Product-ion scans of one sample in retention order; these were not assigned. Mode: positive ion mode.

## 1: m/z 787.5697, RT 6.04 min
strong (>30%): 413.267 184.074 397.292
medium (5-30%): 311.295 59.061 91.929 414.272 91.935 312.299 301.139
weak (<5%): 572.613 89.060 125.000 88.112 121.837 346.895 265.812 73.029

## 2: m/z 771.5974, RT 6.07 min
strong (>30%): 397.293
medium (5-30%): 59.061 91.928 91.934 184.074
weak (<5%): 694.015 486.217 201.188 480.129 88.113 325.746 57.034

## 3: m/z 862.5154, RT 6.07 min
strong (>30%): 184.074
medium (5-30%): 86.097 125.000 862.512

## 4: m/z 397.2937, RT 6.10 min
strong (>30%): 397.293 59.061
weak (<5%): 60.065

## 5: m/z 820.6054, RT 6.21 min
strong (>30%): 184.074
medium (5-30%): 91.933 86.097
weak (<5%): 59.061 125.001 802.597

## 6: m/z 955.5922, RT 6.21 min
strong (>30%): 184.074 955.592
medium (5-30%): 91.930 86.097 125.000
weak (<5%): 448.369 704.740 257.826 92.913 219.175 185.077

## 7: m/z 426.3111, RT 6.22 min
strong (>30%): 390.335 426.311
medium (5-30%): 391.338 376.319

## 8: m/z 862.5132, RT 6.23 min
strong (>30%): 184.074
medium (5-30%): 86.097 862.510 125.000
weak (<5%): 91.932

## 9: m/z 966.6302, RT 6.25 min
strong (>30%): 259.170
medium (5-30%): 203.108 260.173 91.933 184.074
weak (<5%): 91.927 219.175 188.084 747.523

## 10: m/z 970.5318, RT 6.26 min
strong (>30%): 184.074
medium (5-30%): 86.097 970.534 125.000
weak (<5%): 185.077 91.930

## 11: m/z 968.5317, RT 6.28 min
strong (>30%): 184.074
medium (5-30%): 86.097 259.169 968.535 260.173 125.000
weak (<5%): 91.932

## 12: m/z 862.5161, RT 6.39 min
strong (>30%): 184.074
medium (5-30%): 86.097 862.516 125.000
weak (<5%): 60.081

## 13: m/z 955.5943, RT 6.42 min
strong (>30%): 955.592 184.074
medium (5-30%): 91.929 86.097 219.176 677.404 125.000 369.205 91.935
weak (<5%): 301.178 185.078 904.451 66.920 66.891 330.731

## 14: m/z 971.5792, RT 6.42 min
strong (>30%): 184.074 971.568
medium (5-30%): 86.097 91.929 125.000 897.503 185.077
weak (<5%): 411.999 404.896 540.454

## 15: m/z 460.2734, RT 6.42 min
strong (>30%): 59.061 388.321
medium (5-30%): 460.273 91.933
weak (<5%): 81.071 424.297 389.322

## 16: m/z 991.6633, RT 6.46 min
strong (>30%): 184.074
medium (5-30%): 86.097 125.000 132.906 541.673 647.679 91.932 501.829 152.070 826.214 208.225 251.284 214.083
weak (<5%): 181.944

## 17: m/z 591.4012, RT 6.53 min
strong (>30%): 188.071 216.066
medium (5-30%): 160.076 189.075 59.061
weak (<5%): 217.069

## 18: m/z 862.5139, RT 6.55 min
strong (>30%): 184.074
medium (5-30%): 86.097 125.000 862.513

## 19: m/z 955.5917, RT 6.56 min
strong (>30%): 955.593 184.074
medium (5-30%): 219.175 86.097 677.404 369.204
weak (<5%): 301.178 125.001 443.243 703.422 185.078 427.248 259.170 91.930 473.251 370.210 631.399

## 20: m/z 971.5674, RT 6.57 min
strong (>30%): 184.074 971.564
medium (5-30%): 86.097 125.000 185.077

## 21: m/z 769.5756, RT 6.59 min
strong (>30%): 769.575
medium (5-30%): 329.243 429.277 463.322
weak (<5%): 184.074 91.931 503.314 330.247 343.260 59.061 163.015 428.280 430.281 464.327 86.097 462.324 371.255

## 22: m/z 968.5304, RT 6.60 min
strong (>30%): 184.074
medium (5-30%): 86.097 968.534 125.000 259.170
weak (<5%): 91.930 260.173 185.078

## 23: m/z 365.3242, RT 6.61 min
strong (>30%): 365.324
medium (5-30%): 99.063
weak (<5%): 81.053 63.042 88.113 291.288 91.932 347.312

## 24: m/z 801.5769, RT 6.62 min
strong (>30%): 341.237 443.268 359.247
medium (5-30%): 323.226 342.241 415.273 397.263 444.271 755.573
weak (<5%): 184.074 360.255 663.524 324.228

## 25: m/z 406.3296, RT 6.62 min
strong (>30%): 365.325
medium (5-30%): 406.330 366.328 99.063 360.325

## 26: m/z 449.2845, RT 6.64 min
strong (>30%): 381.298 90.977
medium (5-30%): 382.302 149.024 59.061 150.027
weak (<5%): 71.086 413.331 57.071

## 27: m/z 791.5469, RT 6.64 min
strong (>30%): 341.237 184.074
medium (5-30%): 359.247 323.226 415.274 342.240 755.568 397.263 433.239 86.097 681.536 663.526
weak (<5%): 360.249 324.228 791.551 125.000 91.930 756.569

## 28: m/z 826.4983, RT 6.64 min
strong (>30%): 826.501 329.243 184.074
medium (5-30%): 432.193 88.998 91.930 86.097 450.203 476.217 330.247
weak (<5%): 456.193 125.000 446.173 62.982 226.255

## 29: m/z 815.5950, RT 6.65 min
strong (>30%): 341.237 457.284 184.074 359.247
medium (5-30%): 323.226 342.240 86.097 458.288 397.261 631.492 632.496 190.945
weak (<5%): 415.274 360.251 91.928

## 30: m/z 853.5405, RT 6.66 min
strong (>30%): 495.232 341.237
medium (5-30%): 246.980 228.969 496.235 184.074 149.012 359.247 131.002 323.225
weak (<5%): 853.537 378.287 91.931 342.239 86.097

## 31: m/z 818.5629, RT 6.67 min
strong (>30%): 341.237 460.259 359.247
medium (5-30%): 323.226 342.241 184.073 461.263 360.251 149.012 193.998 397.264
weak (<5%): 194.940 192.942

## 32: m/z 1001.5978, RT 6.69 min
strong (>30%): 643.294 259.170
medium (5-30%): 644.297 184.074 203.107 260.173
weak (<5%): 86.097

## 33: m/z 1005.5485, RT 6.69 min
strong (>30%): 969.570 970.574
medium (5-30%): 184.074 86.097 91.930
weak (<5%): 645.295 527.262 259.169 260.174

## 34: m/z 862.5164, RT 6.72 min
strong (>30%): 184.074
medium (5-30%): 86.097 862.513 125.000

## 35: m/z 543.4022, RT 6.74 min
strong (>30%): 543.403
weak (<5%): 184.987 71.086 81.071 91.929 57.071 104.108 184.074

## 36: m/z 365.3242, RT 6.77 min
strong (>30%): 365.324
medium (5-30%): 99.064
weak (<5%): 91.928 81.053 88.113 91.934 63.042 291.290 243.942 95.086 104.125

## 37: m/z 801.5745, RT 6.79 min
strong (>30%): 341.237 443.269
medium (5-30%): 359.248 323.226 342.240 184.074 755.572 415.274 397.263 444.272 681.530 360.251 91.931

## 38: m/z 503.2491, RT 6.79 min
strong (>30%): 254.999 503.251 270.994 337.078 268.979
medium (5-30%): 419.157 257.015 256.000 341.237 421.172 339.093 289.006 338.079 271.995 353.071 420.158 443.265 323.225 252.984 273.010 269.979
weak (<5%): 422.175 359.247 485.241 55.917 256.979 340.095 95.086

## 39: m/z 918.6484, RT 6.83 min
strong (>30%): 298.347
medium (5-30%): 621.314 298.311 184.073 299.351 71.086 622.309
weak (<5%): 91.933 86.097

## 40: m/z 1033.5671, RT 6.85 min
strong (>30%): 643.293 413.267 184.073
medium (5-30%): 644.296 91.932 86.097 125.000 414.270 301.142

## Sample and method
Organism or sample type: Homo sapiens
Acquired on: Q-Exactive
Study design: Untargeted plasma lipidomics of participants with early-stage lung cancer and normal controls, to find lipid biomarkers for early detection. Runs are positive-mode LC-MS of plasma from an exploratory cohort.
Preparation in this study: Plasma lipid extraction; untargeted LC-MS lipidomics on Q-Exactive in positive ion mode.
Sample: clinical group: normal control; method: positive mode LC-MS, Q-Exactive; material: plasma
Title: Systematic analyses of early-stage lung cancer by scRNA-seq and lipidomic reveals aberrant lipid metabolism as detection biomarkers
